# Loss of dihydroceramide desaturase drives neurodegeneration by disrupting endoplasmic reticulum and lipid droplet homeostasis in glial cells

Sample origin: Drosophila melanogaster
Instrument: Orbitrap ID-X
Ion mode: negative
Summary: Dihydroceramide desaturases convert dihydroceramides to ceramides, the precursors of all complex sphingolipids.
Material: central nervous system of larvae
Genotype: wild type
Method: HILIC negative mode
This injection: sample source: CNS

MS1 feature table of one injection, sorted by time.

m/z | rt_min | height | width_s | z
173.494 | 7.13 | 4.7e3 | 36 | -
170.997 | 7.13 | 3.3e3 | 15 | -
129.055 | 7.13 | 2.5e3 | 12 | -
136.040 | 7.13 | 2.2e3 | 12 | -
159.965 | 7.13 | 2.0e3 | 13 | -
155.046 | 7.13 | 1.9e3 | 15 | -
98.967 | 7.13 | 1.8e3 | 23 | -
135.045 | 7.16 | 5.8e3 | 15 | -
96.977 | 7.16 | 4.0e3 | 32 | -
90.971 | 7.16 | 2.8e3 | 29 | -
137.035 | 7.16 | 2.7e3 | 17 | -
115.040 | 7.16 | 2.3e3 | 21 | -
174.041 | 7.16 | 2.3e3 | 17 | -
129.038 | 7.16 | 1.7e3 | 17 | -
524.002 | 7.20 | 9.5e3 | 10 | -
357.000 | 7.20 | 9.3e3 | 19 | -
346.056 | 7.20 | 3.7e3 | 8 | -
138.031 | 7.20 | 3.4e3 | 13 | -
125.035 | 7.20 | 3.3e3 | 12 | -
107.934 | 7.20 | 3.3e3 | 13 | -
108.020 | 7.20 | 3.1e3 | 19 | -
144.057 | 7.20 | 2.7e3 | 48 | -
259.016 | 7.20 | 2.6e3 | 19 | -
112.004 | 7.20 | 2.2e3 | 11 | -
621.979 | 7.20 | 2.1e3 | 8 | -
167.036 | 7.20 | 1.8e3 | 51 | -
103.015 | 7.20 | 1.7e3 | 10 | -
83.025 | 7.23 | 2.3e4 | 10 | -
283.259 | 7.23 | 3.8e3 | 13 | -
110.025 | 7.23 | 3.0e3 | 15 | -
120.057 | 7.23 | 2.7e3 | 21 | -
93.035 | 7.23 | 2.4e3 | 36 | -
154.942 | 7.23 | 2.0e3 | 27 | -
127.015 | 7.23 | 1.9e3 | 15 | -
148.051 | 7.26 | 2.5e3 | 19 | -
144.020 | 7.26 | 2.4e3 | 12 | -
98.025 | 7.29 | 2.4e4 | 17 | 1
254.914 | 7.29 | 1.1e4 | 32 | -
216.929 | 7.29 | 9.4e3 | 36 | -
80.965 | 7.29 | 8.8e3 | 318 | -
